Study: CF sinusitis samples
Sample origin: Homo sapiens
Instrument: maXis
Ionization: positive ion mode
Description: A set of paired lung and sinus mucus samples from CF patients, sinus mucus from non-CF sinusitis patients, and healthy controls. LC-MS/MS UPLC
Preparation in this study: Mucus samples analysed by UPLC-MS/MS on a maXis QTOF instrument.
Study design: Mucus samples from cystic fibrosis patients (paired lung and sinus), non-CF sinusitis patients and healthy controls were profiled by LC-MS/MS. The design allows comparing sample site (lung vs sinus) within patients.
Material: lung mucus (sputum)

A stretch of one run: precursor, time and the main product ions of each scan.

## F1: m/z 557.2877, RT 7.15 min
465.2377	100
557.2845	91
198.9768	85
466.2422	40
216.9900	29
291.0314	26
314.1053	25
528.8085	22
362.2413	21
444.1614	21

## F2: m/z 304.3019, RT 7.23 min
304.3001	100
269.9223	52
239.9387	47
260.0482	46
263.9363	46
232.9281	43
216.9938	41
295.8743	40
208.9232	38
265.9350	38

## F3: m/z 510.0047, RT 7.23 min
341.3071	100
387.2882	41
411.8626	40
283.1696	38
337.8707	37
370.8830	36
478.3407	35
448.2392	34
507.2620	32
508.3473	32

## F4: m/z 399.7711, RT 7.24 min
321.2082	100
339.2217	60
331.2186	58
184.0490	46
340.2344	44
251.1208	43
296.1448	43
209.1189	42
222.0151	40
338.8701	40

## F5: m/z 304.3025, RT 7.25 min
304.3057	100
246.8969	25
212.9205	24
281.9385	22
145.0984	22
280.8902	22
296.8816	22
206.8973	20
264.9202	20
160.0299	20

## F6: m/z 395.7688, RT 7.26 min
179.1012	100
294.9082	82
313.2054	79
297.9249	76
299.1525	73
266.9778	72
274.8920	72
287.1317	72
345.8593	71
377.9339	70

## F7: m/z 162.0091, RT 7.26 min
134.1018	100
119.9633	58
135.1035	57
157.9646	56
120.0222	54
133.9842	51
116.9354	50
100.9932	48
152.9572	48
122.0673	45

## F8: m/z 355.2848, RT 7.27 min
355.2841	100
184.0705	52
294.9053	47
212.9235	43
339.2036	36
126.0461	34
227.0429	32
242.9104	32
213.9184	31
194.9099	29

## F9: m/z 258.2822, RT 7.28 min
200.9274	100
234.9369	58
254.9595	47
236.9528	37
162.9484	35
177.8967	35
140.9264	30
198.9220	28
250.9663	28
165.8907	27

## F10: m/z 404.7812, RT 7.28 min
295.1974	100
313.2086	90
319.1982	50
337.2035	36
331.2198	31
334.9214	30
259.2145	29
383.1556	28
320.1977	27
350.2330	26

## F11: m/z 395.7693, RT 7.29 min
269.9223	100
276.9582	100
329.8852	88
359.8741	87
220.9637	85
241.0776	85
194.9321	84
265.9610	83
311.2583	83
334.9105	83

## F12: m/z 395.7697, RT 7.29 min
349.2764	100
377.9120	96
329.0976	94
331.2142	89
366.8772	89
337.9073	73
140.1407	72
376.3454	70
184.0759	69
218.9242	68

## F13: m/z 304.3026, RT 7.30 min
304.2986	100
252.9407	73
258.9102	65
232.9707	49
214.9245	44
182.9113	37
174.0371	35
272.9256	35
198.9118	34
146.9212	33

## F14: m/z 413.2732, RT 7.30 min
337.2077	100
163.0161	64
362.2549	50
341.2483	48
149.1343	44
261.1566	44
339.2373	44
321.2077	43
190.9624	41
278.1617	40

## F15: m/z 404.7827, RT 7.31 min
331.2184	100
319.1988	80
295.1997	79
337.2060	77
314.2173	70
373.7823	61
385.8717	53
277.1635	50
313.2079	49
264.2824	48

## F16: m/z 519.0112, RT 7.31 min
507.4993	100
498.4919	95
517.3870	70
442.9950	51
378.8204	48
267.2380	46
442.4978	46
444.8495	44
483.7991	43
433.4931	42

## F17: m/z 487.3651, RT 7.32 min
487.3659	100
381.9856	14
412.1777	13
195.0155	13
218.1651	12
358.8585	12
316.8554	12
485.3259	12
213.9993	11
332.1555	11

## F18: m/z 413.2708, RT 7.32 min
337.2072	100
321.2135	71
331.2205	68
163.0168	67
336.8633	64
353.2825	53
319.1973	52
125.0010	49
244.1372	48
341.2467	47

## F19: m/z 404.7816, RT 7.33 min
295.1991	100
313.2084	99
331.2194	76
275.1560	54
337.2082	53
319.1995	47
355.2153	46
104.1089	42
312.8966	41
385.2738	41

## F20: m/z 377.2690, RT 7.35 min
276.8944	100
258.8753	56
328.8702	46
331.1080	38
188.9245	36
275.8993	36
330.9234	36
292.8661	35
297.9077	35
163.0119	34

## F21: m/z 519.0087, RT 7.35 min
442.4915	100
498.4933	75
451.5024	58
337.6915	56
365.2018	44
412.8608	44
433.4827	44
459.3721	44
480.4897	44
420.0249	41

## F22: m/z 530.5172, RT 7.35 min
528.7444	100
445.8197	95
395.2480	89
491.9556	89
480.0048	88
507.2396	88
243.1741	87
432.8386	87
447.3085	86
519.0283	86

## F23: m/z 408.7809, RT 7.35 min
331.2188	100
295.1956	77
313.2061	58
332.2270	30
367.1955	29
237.1631	25
370.8842	23
345.2129	23
371.2625	22
245.0865	22

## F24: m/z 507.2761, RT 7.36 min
507.2757	100
286.2792	11
104.1138	10
306.7593	9
383.3777	9
358.9459	9
359.1989	9
497.5154	9
342.8789	8
335.1144	8

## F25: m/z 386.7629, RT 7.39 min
331.2177	100
197.9418	78
210.9706	70
239.2425	70
306.9023	70
281.8850	68
162.9357	63
233.0983	63
382.2601	63
280.9441	62

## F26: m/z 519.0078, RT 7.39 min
451.4998	100
480.4846	96
517.3748	92
507.5220	69
442.4853	65
438.2463	63
356.8413	62
449.5083	62
498.4787	62
470.8445	59

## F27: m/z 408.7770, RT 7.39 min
295.2016	100
313.2083	84
331.2192	66
367.1815	60
332.2226	43
314.2076	42
271.9172	35
346.1961	33
286.9059	31
142.9421	30

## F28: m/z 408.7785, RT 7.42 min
295.1927	100
313.2089	73
331.2181	40
314.2088	37
370.8769	32
273.1723	28
342.2379	25
323.2283	24
338.1049	24
260.0129	24

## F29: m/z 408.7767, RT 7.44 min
313.2055	100
331.2200	68
295.1939	67
332.2213	38
334.8692	32
320.8889	29
314.2099	23
215.0982	22
352.8748	21
370.2662	21

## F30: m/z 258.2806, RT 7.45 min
198.9190	100
200.9288	62
234.9435	61
218.9380	58
252.9527	51
236.9518	46
158.9366	42
254.9781	39
197.9446	35
202.9402	35

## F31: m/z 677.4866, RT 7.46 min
677.4858	100
262.9318	11
595.7917	10
330.2467	9
437.2220	8
485.2820	8
372.2295	8
244.9152	8
557.2206	8
548.7592	7

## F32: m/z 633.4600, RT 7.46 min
633.4556	100
460.7936	15
491.4437	14
453.7038	13
586.3616	13
444.7236	13
286.1714	12
500.7879	12
524.9028	12
212.0937	12

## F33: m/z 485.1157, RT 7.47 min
485.1155	100
420.2697	68
123.0455	58
339.2219	58
379.9911	58
415.2560	57
241.0035	56
231.0518	55
478.3407	52
175.9458	51

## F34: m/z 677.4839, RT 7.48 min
677.4844	100
280.1535	20
184.0894	19
250.1504	19
484.8525	19
185.0736	17
584.5847	17
666.3264	16
535.7554	15
561.1313	15

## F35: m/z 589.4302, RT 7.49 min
589.4317	100
514.1657	10
478.3494	9
388.8564	9
226.9499	8
505.2783	8
267.1209	8
156.0469	8
195.0989	7
444.8453	7

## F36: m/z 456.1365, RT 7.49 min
417.0876	100
331.2233	66
216.9469	59
365.2551	55
433.1046	53
366.7933	49
333.2190	46
399.0843	43
180.9571	41
419.0973	41

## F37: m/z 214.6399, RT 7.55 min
131.0014	100
128.9855	56
172.9650	56
151.9375	52
150.1056	51
131.0415	50
134.0959	47
165.0076	47
112.9921	45
149.0132	43

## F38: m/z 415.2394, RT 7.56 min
313.2108	100
331.2154	49
295.1965	47
332.2195	29
339.2242	29
337.2069	28
297.1989	27
413.2922	22
282.9452	19
317.2027	17

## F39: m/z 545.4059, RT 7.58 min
545.4056	100
443.1830	9
339.9848	8
120.0309	8
379.2854	8
138.0447	7
424.4866	7
442.4853	7
452.2086	7
321.9308	7

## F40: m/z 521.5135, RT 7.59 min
507.5051	100
498.4968	65
498.9725	49
218.9349	49
480.4933	49
225.0083	45
432.0316	44
312.9635	43
469.3989	43
416.8536	41

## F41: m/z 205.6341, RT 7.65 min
131.0026	100
112.9929	37
149.0144	30
98.9747	22
100.9904	12
109.1040	12
98.9991	7
135.0957	7
151.0459	6
156.0594	6

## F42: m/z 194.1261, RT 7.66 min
131.0017	100
98.9751	53
112.9908	47
116.9836	30
95.0900	25
135.0540	24
119.0062	23
109.0977	23
149.0136	23
168.0277	20

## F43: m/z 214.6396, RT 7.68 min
131.0042	100
149.0165	74
140.9571	39
158.0521	37
112.9970	34
125.0181	34
156.9656	34
201.1156	33
150.0130	32
120.0462	31

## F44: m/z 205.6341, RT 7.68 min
131.0023	100
112.9928	79
149.0122	74
98.9763	34
167.0298	32
132.0069	30
99.9818	21
162.0128	20
115.9218	19
100.9912	19

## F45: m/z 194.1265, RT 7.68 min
131.0018	100
112.9937	92
149.0120	58
178.1278	52
161.0915	48
174.1448	47
98.9714	44
170.9580	42
125.0226	38
135.0540	38

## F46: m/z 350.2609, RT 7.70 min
223.0479	100
240.1484	60
295.1968	58
112.0294	53
176.9980	40
331.2205	35
131.0034	31
119.0889	25
320.9068	24
332.1808	24

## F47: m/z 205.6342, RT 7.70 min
131.0040	100
112.9911	47
149.0113	42
98.9768	29
174.1317	23
156.9756	23
134.0360	22
100.9932	22
134.9916	22
115.9903	21

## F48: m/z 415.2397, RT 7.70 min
313.2093	100
331.2201	58
295.1960	52
413.3251	27
337.2108	24
332.2247	23
338.2180	22
314.2137	21
163.0150	18
131.0035	17

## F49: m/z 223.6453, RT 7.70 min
131.0017	100
109.1014	52
98.9774	37
158.9701	33
149.0126	31
176.9812	26
152.9519	18
207.0662	18
209.9543	18
125.0804	17

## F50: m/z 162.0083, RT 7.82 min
146.0861	100
134.0987	98
145.0768	86
135.1065	70
148.1116	56
122.9484	46
122.0981	45
120.0789	44
134.9384	39
118.0550	34

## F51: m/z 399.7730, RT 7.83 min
321.2119	100
339.2216	49
357.2319	38
378.2738	33
331.2240	33
295.1992	31
313.2074	29
340.2258	21
337.2073	21
273.0868	20

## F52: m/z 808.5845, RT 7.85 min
184.0737	100
808.5924	64
749.5154	54
751.5081	36
504.3482	27
766.6100	22
541.7791	21
804.5435	20
207.9989	20
670.2312	20

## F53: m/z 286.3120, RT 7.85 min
160.9207	100
252.9248	66
191.0615	65
203.9194	58
239.9387	57
260.8994	50
243.1369	45
180.9544	42
240.9262	39
178.9335	38

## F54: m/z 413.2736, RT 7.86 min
319.2021	100
337.2051	82
338.2190	64
321.2213	58
339.2189	51
224.1058	51
320.2013	51
295.2037	45
141.0374	44
264.2734	43

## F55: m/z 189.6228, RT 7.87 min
149.1200	100
150.1203	69
161.9616	58
170.9658	49
148.1129	44
125.9344	43
134.0994	41
88.9549	36
100.9932	24
103.9567	7

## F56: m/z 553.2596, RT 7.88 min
553.2619	100
419.1845	9
510.8272	5
372.2717	5
508.0198	5
143.0726	4
239.9171	4
463.8189	4
486.8660	4
380.2006	4

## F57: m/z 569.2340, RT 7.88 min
569.2346	100
176.9927	34
525.3378	27
399.3497	25
222.9086	20
130.9982	20
522.2343	19
120.9857	19
273.1657	18
451.5021	18

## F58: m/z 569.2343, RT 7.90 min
569.2335	100
525.2494	12
153.0533	11
320.8604	10
542.8080	10
206.0851	9
397.1930	9
411.2812	9
435.8540	9
283.2633	9

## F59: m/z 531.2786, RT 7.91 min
119.0852	100
263.1279	36
400.8704	18
115.0385	15
135.0795	15
120.0889	14
369.1373	14
103.0537	14
163.0195	14
262.9253	14

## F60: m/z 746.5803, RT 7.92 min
184.0753	100
553.2589	46
605.5518	23
604.5427	19
606.5461	19
217.1007	16
414.2802	14
308.2879	13
587.6153	13
301.1420	12

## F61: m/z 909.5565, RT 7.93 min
553.2626	100
554.2664	37
570.2479	16
777.1431	12
400.2689	11
376.3300	10
630.2811	9
695.3110	9
625.2548	9
283.0273	9

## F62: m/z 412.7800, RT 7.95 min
337.2037	100
338.2103	64
340.2225	61
339.2262	59
321.2104	54
370.8835	48
319.2017	45
379.2001	43
356.9052	42
330.8546	38

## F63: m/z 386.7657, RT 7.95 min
295.1954	100
331.2137	83
339.8894	82
222.9472	77
330.9270	77
343.2549	71
233.1074	69
280.0103	63
354.8965	63
299.1663	61

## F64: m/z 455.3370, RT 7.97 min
455.3368	100
331.2094	17
313.2065	16
383.0075	16
301.1454	16
357.2286	15
371.8878	14
354.8740	13
224.9128	13
244.0998	13

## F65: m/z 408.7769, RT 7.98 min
295.1954	100
313.2092	91
331.2183	83
314.2036	63
332.2212	32
317.1946	31
343.1922	31
345.2144	27
362.2906	22
297.1765	22

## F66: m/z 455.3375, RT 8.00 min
455.3419	100
324.8117	45
275.0933	40
104.1029	38
111.1276	38
292.8967	38
189.1598	37
274.1600	35
313.2010	33
331.2169	32

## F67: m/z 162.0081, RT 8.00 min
135.1042	100
146.0846	55
97.9564	47
145.0744	45
107.0783	42
120.0797	32
148.1129	29
143.0702	23
134.0961	19

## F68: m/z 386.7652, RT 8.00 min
147.1177	100
331.2220	80
313.2124	57
307.9037	55
258.9550	49
222.0299	47
161.1370	41
337.0993	41
139.0497	40
300.9003	39

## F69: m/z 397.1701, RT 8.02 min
339.2224	100
147.1184	91
321.2138	67
365.1505	42
331.2249	40
162.9535	26
374.1479	23
161.1324	22
271.0810	21
313.2007	21

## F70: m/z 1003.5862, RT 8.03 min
659.2897	100
660.2963	37
365.1463	20
368.2813	9
661.2920	7
226.9522	7
367.2855	7
648.7460	7
379.2621	6
586.4050	6

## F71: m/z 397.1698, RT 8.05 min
339.2226	100
147.1164	63
321.2131	41
313.2103	26
133.1045	24
365.1449	19
357.2348	18
322.2150	16
357.1421	15
362.2641	15

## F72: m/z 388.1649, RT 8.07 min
331.2181	100
149.0214	94
123.1206	51
354.9078	46
326.9026	45
278.8891	44
322.1451	43
244.9276	41
296.1996	40
380.2821	40

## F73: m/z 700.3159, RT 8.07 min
659.2956	100
660.2914	35
184.0750	14
661.2953	12
220.9400	8
452.8182	7
339.2957	7
337.2671	7
135.0041	6
421.2657	6

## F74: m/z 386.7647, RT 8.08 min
331.2165	100
313.2084	95
240.0343	35
80.0627	35
384.3954	32
292.8967	31
163.0168	31
349.2169	31
255.1007	30
295.1946	28

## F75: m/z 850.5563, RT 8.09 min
782.5673	100
751.8645	34
721.4927	31
424.9131	29
729.8292	29
136.0109	28
765.0569	27
530.2786	27
746.6838	25
679.1484	24

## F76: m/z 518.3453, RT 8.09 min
518.3438	100
516.3868	60
515.3966	59
451.5021	36
491.8011	33
392.8736	32
505.3722	31
413.2855	30
442.2341	30
451.2738	30

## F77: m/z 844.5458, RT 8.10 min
844.5342	100
562.2964	70
478.3272	55
514.3914	49
589.2844	47
768.8544	47
503.7539	46
687.8164	44
730.6843	39
577.5040	38

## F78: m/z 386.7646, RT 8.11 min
331.2230	100
295.1943	78
313.2122	47
376.2836	43
186.0930	41
319.2085	40
282.1490	37
363.0600	34
296.1996	30
352.8864	29

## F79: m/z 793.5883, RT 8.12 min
184.0732	100
588.3054	56
624.8270	51
656.8002	46
783.6088	45
789.5961	42
653.5880	41
463.3004	40
690.1985	39
475.3377	38

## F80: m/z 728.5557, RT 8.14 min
337.2784	100
146.9811	51
338.2794	48
339.2924	39
669.4596	31
725.5441	23
545.4530	23
407.1908	22
392.2958	22
603.5699	21

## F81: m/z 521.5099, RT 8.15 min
442.4921	100
451.5005	83
424.4661	80
150.9676	72
498.4925	72
463.5103	68
454.2083	67
505.3141	67
459.9822	66
135.0078	65

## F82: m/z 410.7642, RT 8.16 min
343.1983	100
337.2077	52
301.1396	50
339.2249	44
344.2020	42
321.2088	37
357.2286	37
319.1982	27
362.2078	25
305.2275	24

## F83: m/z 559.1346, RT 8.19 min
301.2118	100
559.1365	45
302.2173	27
288.9240	20
478.3379	20
345.2303	14
220.9348	13
268.1823	12
319.1991	12
447.2159	11

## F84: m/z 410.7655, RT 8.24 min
343.1976	100
361.2067	66
344.1955	51
337.2139	41
339.2234	36
319.1956	35
313.2151	28
250.1741	25
359.2665	24
255.1452	22

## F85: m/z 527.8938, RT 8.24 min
479.3309	100
331.2159	75
339.2218	73
504.3413	73
478.3321	68
357.2367	67
321.2104	65
525.3818	59
396.8480	56
400.7747	54

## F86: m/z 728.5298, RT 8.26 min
146.9823	100
337.2752	90
728.5288	89
670.4579	82
545.4595	47
669.4487	45
339.2944	30
301.2191	27
381.2974	26
587.5328	25

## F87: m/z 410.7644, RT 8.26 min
343.1996	100
361.2126	88
337.2090	71
344.2002	61
319.1971	53
339.2218	50
166.0625	45
378.7971	41
321.2066	41
301.1468	38

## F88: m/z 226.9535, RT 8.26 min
98.9768	100
112.9921	56
131.0049	52
105.0043	48
169.0793	47
101.9515	46
125.0604	46
170.9606	45
212.1255	44
187.1261	40

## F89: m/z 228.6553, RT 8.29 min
131.0019	100
116.9676	34
105.0737	32
123.1184	23
112.9878	22
164.1523	21
124.1229	21
93.0690	20
109.0977	20
149.0080	20

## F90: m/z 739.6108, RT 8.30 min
381.3017	100
382.3036	23
184.0763	21
737.5810	5
185.0736	4
599.5235	4

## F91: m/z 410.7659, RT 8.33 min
343.1996	100
321.2115	41
296.2088	35
339.2241	34
344.2044	33
319.1913	32
346.1998	27
357.2340	27
240.1207	23
184.0759	23

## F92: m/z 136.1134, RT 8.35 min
121.0912	100
105.0574	65
136.1107	62
120.0833	53
134.0988	44
106.0675	37
122.0916	32
91.0487	28
108.0877	21

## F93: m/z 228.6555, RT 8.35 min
131.0028	100
167.0231	37
112.9930	30
117.0731	29
149.0072	28
109.1019	26
112.9307	26
119.0018	25
153.0040	23
178.9388	19

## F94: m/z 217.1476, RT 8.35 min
131.0026	100
149.0159	37
112.9906	27
109.0977	27
90.9747	21
149.0687	21
156.9606	21
98.9755	20
151.1437	20
132.0069	19

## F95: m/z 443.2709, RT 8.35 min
341.2386	100
323.2271	64
359.2513	63
342.2403	21
137.0207	18
360.2525	12
237.1189	10
377.2590	10
324.2344	10
343.2387	9

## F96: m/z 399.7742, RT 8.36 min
378.2925	100
245.1605	72
378.7946	60
223.0501	30
341.2365	19
359.2466	18
112.0296	15
379.2937	14
323.2268	12
131.0020	10

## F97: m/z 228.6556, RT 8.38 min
131.0032	100
112.9942	40
149.0137	39
98.9748	37
100.9897	35
167.0316	29

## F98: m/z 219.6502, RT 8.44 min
131.0021	100
149.0152	55
167.0215	27
134.9962	19
133.0058	17
112.9915	17
200.9294	16
133.0379	16
116.9870	15
98.9774	15

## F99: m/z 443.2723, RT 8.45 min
359.2469	100
341.2390	78
323.2264	51
342.2416	30
360.2505	22
324.2253	12
303.1311	11
343.2143	11
237.1140	11
344.8607	11

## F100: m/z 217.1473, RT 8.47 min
131.0055	100
204.1298	43
98.9740	42
107.0866	40
161.1118	37
199.0325	34
154.9996	32
215.1595	32
201.0874	27
167.0051	24
